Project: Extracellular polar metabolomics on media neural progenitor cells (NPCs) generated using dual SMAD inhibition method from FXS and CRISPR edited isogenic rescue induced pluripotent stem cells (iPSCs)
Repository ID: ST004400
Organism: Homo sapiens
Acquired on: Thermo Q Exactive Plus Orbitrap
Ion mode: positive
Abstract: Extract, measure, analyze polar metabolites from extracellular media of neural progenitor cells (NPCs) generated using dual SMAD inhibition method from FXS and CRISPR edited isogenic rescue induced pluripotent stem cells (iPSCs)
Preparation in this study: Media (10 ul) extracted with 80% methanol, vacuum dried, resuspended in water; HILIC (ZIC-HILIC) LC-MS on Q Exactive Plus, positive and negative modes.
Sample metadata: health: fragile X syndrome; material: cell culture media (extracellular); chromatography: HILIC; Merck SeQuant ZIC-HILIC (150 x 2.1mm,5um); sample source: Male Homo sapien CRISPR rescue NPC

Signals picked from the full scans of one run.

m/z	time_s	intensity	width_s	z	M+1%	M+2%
128.082	272	9.3e4	59	-	-	-
190.050	272	8.6e4	9	-	-	-
198.079	273	4.5e5	129	-	-	-
136.021	273	1.2e5	83	-	-	-
194.067	273	1.2e5	33	-	-	-
267.077	273	8.6e4	20	-	-	-
164.056	273	7.6e4	13	-	-	-
400.243	273	7.3e4	10	-	-	-
313.175	273	6.7e4	50	-	-	-
203.139	273	5.4e4	17	-	-	-
534.311	273	5.3e4	19	-	-	-
146.117	275	3.1e5	17	-	-	-
116.107	275	1.6e5	86	-	-	-
203.110	275	1.2e5	27	-	-	-
142.086	275	1.0e5	158	-	-	-
179.081	275	1.0e5	107	-	-	-
227.084	275	9.9e4	20	-	-	-
71.061	275	7.7e4	45	-	-	-
240.180	275	7.0e4	11	-	-	-
232.082	275	7.0e4	24	-	-	-
474.290	275	6.4e4	16	-	-	-
328.138	276	2.4e5	29	-	-	-
165.113	276	2.2e5	118	-	-	-
152.057	276	1.4e5	50	-	-	-
206.129	276	6.9e4	7	-	-	-
177.113	278	6.5e4	9	-	-	-
128.107	278	6.2e4	20	-	-	-
136.048	279	1.0e5	11	-	-	-
149.128	279	1.0e5	57	-	-	-
148.116	279	9.9e4	92	-	-	-
100.040	279	8.8e4	14	-	-	-
146.081	280	4.1e5	190	-	-	-
258.169	280	2.4e5	13	-	-	-
107.061	280	2.1e5	82	-	-	-
99.056	280	2.1e5	165	-	-	-
112.039	280	2.0e5	95	-	-	-
140.070	280	1.5e5	13	-	-	-
175.144	280	1.4e5	52	-	-	-
152.022	280	1.3e5	16	-	-	-
118.083	280	9.9e4	13	-	-	-
